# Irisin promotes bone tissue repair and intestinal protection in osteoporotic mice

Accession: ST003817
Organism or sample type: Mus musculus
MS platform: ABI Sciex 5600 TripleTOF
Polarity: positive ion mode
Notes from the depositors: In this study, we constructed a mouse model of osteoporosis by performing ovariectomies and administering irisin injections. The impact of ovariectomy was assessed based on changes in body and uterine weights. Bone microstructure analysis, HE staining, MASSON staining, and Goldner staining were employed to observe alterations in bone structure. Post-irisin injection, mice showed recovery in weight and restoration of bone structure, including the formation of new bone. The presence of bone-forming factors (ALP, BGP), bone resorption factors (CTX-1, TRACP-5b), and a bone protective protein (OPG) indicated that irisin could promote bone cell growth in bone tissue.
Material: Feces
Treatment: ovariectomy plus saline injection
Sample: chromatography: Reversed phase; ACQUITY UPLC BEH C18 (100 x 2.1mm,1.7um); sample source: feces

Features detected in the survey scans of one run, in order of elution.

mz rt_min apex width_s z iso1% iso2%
145.101 4.49 5.9e6 5 1 10 -
319.241 4.49 5.3e6 5 1 25 -
90.842 4.49 4.8e6 3 - - -
173.132 4.49 4.8e6 7 - - -
639.446 4.49 4.5e6 4 1 44 -
131.085 4.49 4.5e6 7 - - -
409.295 4.49 4.4e6 5 1 25 -
275.200 4.49 4.3e6 8 - - -
431.276 4.49 4.1e6 4 1 31 -
121.101 4.49 3.4e6 14 - - -
327.268 4.49 2.8e6 5 - - -
426.321 4.49 2.8e6 6 - - -
291.195 4.49 2.7e6 32 - - -
273.184 4.49 2.7e6 6 - - -
837.057 4.49 2.7e6 10 2 73 -
247.169 4.49 2.4e6 11 - - -
209.153 4.49 2.4e6 15 - - -
207.138 4.49 2.3e6 10 - - -
93.317 4.49 2.3e6 7 - - -
255.210 4.49 2.3e6 6 - - -
414.299 4.49 2.3e6 3 - - -
193.122 4.49 2.2e6 8 - - -
213.163 4.49 2.1e6 6 - - -
199.148 4.49 2.0e6 9 - - -
143.085 4.49 1.8e6 10 - - -
128.062 4.49 1.7e6 4 - - -
129.070 4.49 1.7e6 12 - - -
545.380 4.49 1.6e6 7 - - -
179.143 4.49 1.5e6 25 - - -
241.195 4.49 1.5e6 9 - - -
498.288 4.49 1.5e6 6 - - -
325.252 4.49 1.4e6 8 - - -
289.216 4.49 1.4e6 5 - - -
155.085 4.49 1.2e6 8 - - -
175.112 4.49 1.2e6 22 - - -
191.143 4.49 1.2e6 43 - - -
259.169 4.49 1.2e6 7 - - -
88.815 4.49 1.1e6 6 - - -
845.544 4.49 9.5e5 3 - - -
366.159 4.50 8.4e6 5 1 16 -
149.132 4.50 5.5e6 10 - - -
175.148 4.50 2.4e6 12 - - -
157.101 4.50 1.6e6 10 - - -
79.055 4.50 1.5e6 10 - - -
465.333 4.50 1.4e6 5 - - -
309.257 4.50 1.3e6 6 - - -
201.163 4.50 1.0e6 21 - - -
287.200 4.50 9.2e5 10 - - -
451.316 4.51 5.2e6 9 1 24 -
387.273 4.51 3.9e6 5 - - -
443.315 4.51 3.0e6 16 1 41 -
429.300 4.51 1.7e6 23 - - -
288.180 4.51 9.5e5 7 - - -
503.336 4.52 5.1e6 4 1 33 -
264.232 4.52 3.1e6 5 - - -
485.326 4.52 2.6e6 6 1 30 -
367.332 4.52 2.2e6 4 - - -
467.314 4.52 2.1e6 4 - - -
255.076 4.52 1.4e6 4 - - -
427.267 4.52 1.3e6 5 - - -
397.342 4.52 1.3e6 4 - - -
527.369 4.52 1.2e6 9 - - -
259.096 4.52 1.1e6 6 - - -
368.204 4.52 1.0e6 7 - - -
489.357 4.52 9.6e5 10 - - -
253.216 4.53 4.3e6 5 1 20 -
345.242 4.53 3.7e6 5 - - -
271.227 4.53 3.3e6 5 - - -
346.222 4.53 3.3e6 8 - - -
327.232 4.53 3.2e6 5 - - -
305.174 4.53 2.1e6 8 - - -
328.212 4.53 1.5e6 8 - - -
789.551 4.53 1.4e6 4 - - -
471.346 4.53 1.4e6 12 - - -
429.369 4.53 1.2e6 3 - - -
235.205 4.53 1.1e6 5 - - -
363.301 4.55 4.5e6 9 1 25 -
459.310 4.55 2.2e6 5 - - -
431.315 4.56 4.9e6 8 1 24 -
210.112 4.56 3.5e6 6 - - -
394.343 4.56 3.1e6 4 - - -
326.232 4.56 1.4e6 8 - - -
347.306 4.56 1.0e6 6 - - -
439.319 4.57 8.2e6 7 1 26 -
421.306 4.57 6.8e6 5 1 22 -
231.159 4.57 6.0e6 8 1 13 -
213.148 4.57 6.0e6 10 1 12 -
505.315 4.57 4.0e6 8 1 29 -
254.138 4.57 3.3e6 5 - - -
199.096 4.57 3.2e6 6 - - -
836.554 4.57 2.0e6 10 - - -
303.170 4.57 1.8e6 7 - - -
350.269 4.57 1.4e6 7 - - -
632.914 4.57 1.3e6 12 - - -
844.542 4.57 1.0e6 10 2 122 -
356.248 4.57 1.0e6 4 - - -
422.289 4.57 9.7e5 21 - - -
371.219 4.57 9.5e5 8 - - -
433.331 4.57 9.3e5 19 - - -
326.104 4.57 9.0e5 9 - - -
